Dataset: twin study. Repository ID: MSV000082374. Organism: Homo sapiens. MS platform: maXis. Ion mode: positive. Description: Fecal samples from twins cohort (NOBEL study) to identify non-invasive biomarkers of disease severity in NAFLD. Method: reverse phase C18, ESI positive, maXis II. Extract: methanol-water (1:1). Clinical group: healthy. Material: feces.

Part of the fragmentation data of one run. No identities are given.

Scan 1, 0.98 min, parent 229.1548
          m/e    I(rel) [%]
      86.0947            46
     116.0700           100
     132.0999             6
     153.0385             8
     166.1629             5
     175.1044             6
     177.0049             9
     181.9651            11
     197.0594             7
     201.0464             7
     204.9874             7
     229.1512            66

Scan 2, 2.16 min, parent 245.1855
          m/e    I(rel) [%]
      86.0941           100
     109.0610             9
     124.0743             9
     135.1123             5
     157.0965             4
     158.9935             9
     161.1327             7
     162.0709            12
     174.9541            11
     182.1425             9
     186.0493             8
     198.1420             6
     199.0618            10
     199.1840             8
     205.0100             9
     213.0217             8
     243.1318            11

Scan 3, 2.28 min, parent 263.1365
          m/e    I(rel) [%]
      83.0826            10
     109.1020             5
     111.0867            12
     116.0704            48
     120.0780           100
     121.0833            15
     122.0862             8
     129.1030             7
     134.0428            22
     145.0711            10
     146.0556            11
     162.0830            10
     176.1168            11
     200.1054             9
     201.0444            11
     202.0430            11
     209.1147            14
     210.9996            10
     220.0459            10
     221.0150            16
     229.1216             5
     237.0253             9
     251.1488            10
     253.0852             6
     260.9795             9
     261.1363            12
     263.1349            42

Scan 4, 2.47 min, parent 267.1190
          m/e    I(rel) [%]
      83.0844            10
      84.0851             9
      94.0640            12
     136.0494            15
     136.0961            10
     148.0893             7
     160.0721             6
     170.0352             7
     204.0639            10
     209.1004            10
     221.0614            13
     222.1201            10
     230.0700            10
     253.1630            11
     257.1140            14
     263.1086             6
     267.1216           100

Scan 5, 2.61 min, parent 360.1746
          m/e    I(rel) [%]
      87.0420            10
      89.0595            15
      99.0373            16
     115.0508            11
     136.0738             8
     141.1059            12
     156.0340             8
     178.0282             9
     180.0826            16
     185.0900             9
     192.1713            10
     202.1073             8
     203.1260            10
     211.0745            12
     214.1540            11
     216.0275            14
     220.0554             8
     223.0745             8
     235.1161            14
     242.1780            12
     248.0685            11
     248.0946            14
     265.0973             8
     269.1525             8
     272.0376             8
     276.1638            10
     299.2399            15
     303.1470            16
     310.1339             8
     312.1801             8
     312.8793            12
     341.1729             8
     342.1311             8
     357.6701            21
     358.1731            20
     360.1790           100

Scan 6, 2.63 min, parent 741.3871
          m/e    I(rel) [%]
      84.0817             1
      88.0504             2
     136.0756             3
     141.1004             1
     165.0526             1
     175.0948             1
     177.0728             1
     184.1342             1
     193.0146             1
     205.0718             1
     223.1479             2
     224.0793             1
     225.0534             2
     235.1149             1
     256.1037             1
     259.1123             1
     299.1715             2
     318.0628             1
     328.2165             1
     331.1472             2
     386.0908             1
     399.6560             1
     417.1880             1
     427.3081             1
     451.1594             1
     463.2538             1
     532.2200             2
     538.2451             1
     551.7158             2
     567.2731             2
     576.8519             1
     611.2311             1
     690.3725             1
     717.1049             2
     728.7771             2
     741.3862           100

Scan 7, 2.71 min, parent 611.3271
          m/e    I(rel) [%]
      87.0418             4
      89.0586            15
     133.0854            16
     134.0886             3
     137.0614             3
     157.0910             2
     175.0802             1
     177.1136             3
     195.1229             2
     198.1146             2
     201.1169             1
     210.1131             3
     239.1500             1
     243.1267             4
     244.1340             2
     251.0974             1
     261.1321             5
     262.1388             2
     277.0955             3
     285.1581             3
     305.1594             2
     331.1826             2
     342.0514             1
     343.1621             2
     344.1734             3
     345.1848             4
     437.2355             4
     481.2675             3
     556.3198             2
     599.3043             1
     600.3295             2
     608.3184            27
     608.8224            17
     609.3144            12
     609.8235             3
     611.3279           100

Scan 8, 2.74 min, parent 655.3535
          m/e    I(rel) [%]
      87.0439             7
      89.0578            32
      95.0499             3
      99.0395             2
     133.0867            20
     134.0876             5
     137.0614             2
     147.0528             2
     155.0708             3
     177.1116            13
     178.1097             2
     201.1105             3
     239.1442             2
     243.1260             2
     244.1298             2
     251.0758             3
     261.1306             2
     265.1676             2
     287.1494             6
     331.1740             3
     349.1862             3
     375.1953             4
     393.2077             2
     419.2267             2
     437.2350             4
     463.2493             2
     481.2643             4
     525.2930             2
     565.3041             2
     644.3619             2
     644.8612             2
     652.3439            19
     652.8426            13
     653.3555             5
     653.8393             2
     655.3534           100

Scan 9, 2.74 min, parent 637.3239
          m/e    I(rel) [%]
      89.0577            15
     133.0836            16
     136.0737             9
     155.0723             5
     197.1037             4
     198.1183             4
     210.1131            15
     211.1221            17
     212.1291             4
     225.1412            11
     239.1552             4
     257.1287             5
     269.1268            10
     270.1368             7
     271.1457            15
     283.1395             4
     284.1519            11
     285.1583            14
     299.1751             6
     329.1575             4
     343.1667            88
     344.1725           100
     345.1719            18
     346.1730             5
     469.2587             7
     470.2589             7
     512.2372             5
     633.8412            21
     634.3398            11
     635.3140             5
     637.3223            92

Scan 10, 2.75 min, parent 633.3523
          m/e    I(rel) [%]
      87.0440             8
      89.0582            32
     131.0657            11
     133.0847            39
     164.0702             9
     175.0968             7
     177.1095            27
     197.1087            24
     210.1134            11
     211.1237            12
     212.1257             8
     221.1380             8
     223.1228            11
     225.1386             8
     226.1424             9
     238.1453             8
     243.1437             7
     255.1136             6
     269.1294            23
     270.1285            10
     270.1532             8
     271.1464            26
     283.1414             6
     284.1332             7
     284.1523            11
     285.1267             7
     285.1606            10
     305.1527             7
     321.1262             8
     323.1493             6
     343.1652            80
     344.1720           100
     345.1754             9
     393.2099             6
     630.3274            21
     630.8289            10

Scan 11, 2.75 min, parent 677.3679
          m/e    I(rel) [%]
      89.0583            29
      97.0523             3
     109.0320             4
     127.0465             3
     133.0837            16
     175.0967             3
     177.1127             7
     196.0307             3
     207.0523             4
     221.1503             5
     225.0809             4
     233.0724             7
     243.1121             3
     251.0768             6
     261.1275             6
     287.1387             4
     296.1496             4
     305.1581             8
     308.1238             3
     321.1379             5
     331.1743             4
     341.1398             3
     349.1920             3
     393.1978             5
     503.2355             5
     525.2782             6
     526.2869             4
     608.3600             4
     611.1921             4
     619.8293             4
     637.3484             4
     674.3552            37
     674.8597            20
     675.3559            15
     675.8651             4
     677.3615           100

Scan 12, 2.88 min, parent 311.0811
          m/e    I(rel) [%]
      78.0359             3
      84.0302             4
      92.0488            28
      95.0477             4
      95.0881             5
     108.0425            37
     109.0996             4
     111.0246             4
     111.0555             3
     122.0571             4
     125.0833             4
     127.0480             9
     133.0985             3
     135.1155             3
     141.0526             9
     143.0295             4
     154.0608             9
     155.0666             3
     156.0115            20
     156.0747            64
     157.0690             4
     166.0872             4
     171.0646             3
     172.0485             4
     173.0609             7
     181.1003             5
     199.1030             3
     218.0243             7
     236.0358             6
     245.1026             9
     245.1887             3
     245.2247             3
     246.1078             5
     274.2141             4
     311.0823           100

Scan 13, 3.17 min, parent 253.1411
          m/e    I(rel) [%]
      99.0787             8
     120.9816             7
     135.0816             7
     137.0554             8
     153.1269             9
     169.0597             6
     169.1473             7
     179.1069            11
     193.0838            10
     211.0882            15
     214.1606             8
     220.0974            13
     227.9520             7
     232.1154            10
     235.1258            12
     237.0341             8
     253.1402           100

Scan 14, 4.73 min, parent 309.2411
          m/e    I(rel) [%]
      93.0734             6
      97.9916             5
     107.0842            11
     113.0954            11
     115.0760             9
     121.1100            10
     135.1161            14
     151.0247             8
     153.0049            16
     153.9722            16
     159.1136             7
     167.0288             7
     187.1601             9
     193.9285             6
     194.0735            10
     249.2094            10
     249.2247            14
     250.2077             9
     256.9951            13
     265.2399             7
     268.1094             6
     272.0143            10
     283.0315             8
     287.0308             8
     289.7178            11
     290.1816            10
     293.2478            10
     296.6859             9
     303.0818            10
     307.1277             9
     309.2384           100

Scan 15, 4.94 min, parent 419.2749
          m/e    I(rel) [%]
     142.9996             6
     143.0678             7
     165.0893             5
     215.1146            10
     253.9018             5
     267.1194             5
     283.0338             6
     297.1002             5
     317.2435             5
     337.1844             7
     340.8961             3
     386.3368             4
     414.9009             5
     417.2761             7
     419.2763           100

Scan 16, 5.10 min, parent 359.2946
          m/e    I(rel) [%]
      81.0680            16
      83.0843            14
      93.0695            18
      95.0834            11
     107.0854            19
     121.1034             8
     125.1359             8
     135.1180            21
     137.1341            16
     149.1369            11
     150.1749             8
     151.1109            14
     161.1295             9
     163.1420            16
     163.1584            19
     173.1289             8
     175.1519            17
     187.1412             8
     189.1588            14
     195.1376            20
     203.1804            18
     209.1592            13
     219.1699            13
     220.0335             8
     224.1700             7
     227.1772             8
     239.9211             7
     249.1832            17
     263.1961            13
     277.2162            12
     303.2298            12
     323.2711            18
     340.9264             7
     341.2787            20
     342.2873            16
     359.2957           100

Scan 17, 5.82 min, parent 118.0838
          m/e    I(rel) [%]
      94.9453            20
     118.0835           100

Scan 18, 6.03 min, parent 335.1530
          m/e    I(rel) [%]
      91.0530            12
     122.9729            13
     130.9608            15
     130.9971            21
     140.9818            30
     141.9889            12
     153.0000            24
     153.9834            26
     165.9582            13
     165.9741            19
     166.9977            16
     170.9956            14
     174.9877            25
     176.9831            17
     177.0240            17
     183.0339            15
     189.0058            30
     189.0372            15
     193.1163            17
     194.9952            19
     199.0040            26
     201.0018            34
     203.0223            57
     205.0167            13
     207.0947            16
     221.9815            15
     225.0398            34
     227.0531            17
     243.0442            13
     275.2294            14
     279.0918            15
     280.0951            18
     281.0835            22
     331.1281            27
     333.1523           100
     335.1576            31

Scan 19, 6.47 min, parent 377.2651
          m/e    I(rel) [%]
     130.9750             6
     142.9662             7
     169.1101             9
     176.9738             6
     190.9941             7
     201.0368            11
     207.0498             5
     213.0221             5
     225.0413             8
     251.0299             6
     254.0626             7
     259.1516             8
     287.1631             9
     298.2755             7
     312.1475             7
     315.1635             6
     333.1530             7
     334.3026             6
     334.6779             4
     335.1656             4
     337.1711             6
     337.2066             6
     337.7733             6
     360.2548             5
     375.2624             6
     377.2685           100

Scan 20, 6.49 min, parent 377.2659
          m/e    I(rel) [%]
      83.0081             6
     125.0190            20
     131.0804            11
     135.1107             5
     150.0600             7
     177.0219             4
     179.0118             9
     184.9689             8
     229.0356             4
     235.0925             7
     255.0600             7
     299.2219             4
     319.2580             5
     334.1813            20
     335.1693            11
     336.1730             8
     337.1747             6
     338.2176             9
     352.1898            10
     353.1767            13
     361.1603             5
     375.1600             5
     377.2678           100

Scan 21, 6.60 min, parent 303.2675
          m/e    I(rel) [%]
      79.0578             9
      81.0324           100
      81.0690            32
      83.0541             9
      83.0849            17
      85.1011            25
      93.0654            22
      95.0490            34
      95.0851            34
     105.0681            24
     107.0834            20
     109.0741            12
     109.0969             9
     119.0845            20
     121.0592            13
     121.0823             9
     121.0996            30
     123.1141            10
     124.1215            12
     129.0680            10
     133.0994            29
     135.1178            32
     137.0908            21
     137.1371            13
     138.1358            10
     147.1157            24
     157.0644            10
     159.1154            31
     177.1269            14
     188.1482            18
     189.1622            11
     201.1673            13
     203.1666             9
     216.1789             9
     285.2560            26
     303.2693            99

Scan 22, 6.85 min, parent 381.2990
          m/e    I(rel) [%]
      80.9529             9
      84.0427             9
     107.0835             9
     113.0614             8
     123.1080             8
     156.0183             7
     184.9485             7
     193.0975            13
     207.1669             9
     209.0830             6
     222.1868             6
     231.0366            11
     267.1531            11
     275.2748             7
     303.2668            12
     321.1986             5
     321.2680             8
     321.3223            11
     322.1714             5
     322.2759             7
     331.2222             9
     375.2200            10
     379.2532             8
     379.2845            32
     381.2991           100

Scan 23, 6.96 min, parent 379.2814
          m/e    I(rel) [%]
      95.0864             9
     111.0255             7
     111.1374            10
     125.0294            11
     133.9692             9
     147.1048             6
     291.1729             5
     295.1219             9
     325.1427             4
     328.7111            10
     351.1755            10
     379.2774           100

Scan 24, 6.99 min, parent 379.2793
          m/e    I(rel) [%]
      83.0085            10
     123.0817             8
     125.0211             7
     132.9965             6
     140.9846             5
     142.9367             6
     142.9804             8
     144.9903            18
     150.9909             7
     154.9613             8
     157.0139             7
     168.0309             8
     168.9986             6
     170.0057             4
     171.9786             6
     185.0127             7
     189.0029             9
     197.0625             8
     225.0948             4
     231.0520             6
     235.0883             6
     239.0549             6
     248.0992             4
     283.1073             6
     322.2106             5
     330.8935             7
     335.1635             5
     336.2524             5
     339.1701            15
     339.2024             6
     354.1918             4
     355.2018             5
     357.2140             5
     374.4180             4
     377.2487            10
     379.2818           100

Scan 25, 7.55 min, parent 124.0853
          m/e    I(rel) [%]
      97.0125             8
     124.0853           100

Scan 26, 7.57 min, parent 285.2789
          m/e    I(rel) [%]
      81.0742             6
      83.0808            10
      85.0983            13
      86.1025             9
      89.0588             6
      93.0690            14
      94.8732             5
     103.0738             7
     107.0866            11
     109.1046             9
     111.1175             6
     131.1059            10
     149.1225             6
     163.1333             9
     173.1170             9
     173.1486             8
     177.1484             5
     185.1053             4
     191.1904            10
     195.1712             5
     202.9688             6
     218.9292             4
     225.1366             7
     229.2121             7
     257.8834             4
     261.8786             6
     265.2522             8
     285.2819           100

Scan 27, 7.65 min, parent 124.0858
          m/e    I(rel) [%]
      83.0632             8
      84.0447             4
      97.0092             5
     124.0865           100

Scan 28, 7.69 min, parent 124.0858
          m/e    I(rel) [%]
     123.0922            23
     123.9757             6
     124.0352             5
     124.0854           100

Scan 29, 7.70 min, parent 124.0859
          m/e    I(rel) [%]
     112.0420             5
     124.0864           100

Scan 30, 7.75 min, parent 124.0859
          m/e    I(rel) [%]
      83.0578             6
     124.0848           100

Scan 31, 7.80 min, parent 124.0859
          m/e    I(rel) [%]
     123.0767             5
     123.9593            10
     124.0350             8
     124.0609             7
     124.0850           100

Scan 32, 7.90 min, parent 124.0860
          m/e    I(rel) [%]
     106.0271             9
     124.0869           100

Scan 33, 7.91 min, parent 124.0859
          m/e    I(rel) [%]
      83.0566            11
     124.0859           100

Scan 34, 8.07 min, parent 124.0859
          m/e    I(rel) [%]
     123.0784             5
     123.9048             2
     124.0390             4
     124.0643             4
     124.0866           100

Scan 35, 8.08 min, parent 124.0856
          m/e    I(rel) [%]
     123.0759             4
     123.0885             5
     124.0355            13
     124.0859           100

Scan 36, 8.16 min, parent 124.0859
          m/e    I(rel) [%]
      83.0599             6
     124.0856           100

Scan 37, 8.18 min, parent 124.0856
          m/e    I(rel) [%]
     107.0547             3
     124.0857           100

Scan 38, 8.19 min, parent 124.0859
          m/e    I(rel) [%]
      83.0589            17
     124.0867           100

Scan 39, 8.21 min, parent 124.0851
          m/e    I(rel) [%]
      84.0644             9
     107.0570             4
     124.0847           100

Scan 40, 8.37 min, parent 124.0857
          m/e    I(rel) [%]
      81.0316             3
      83.0580            10
     124.0852           100
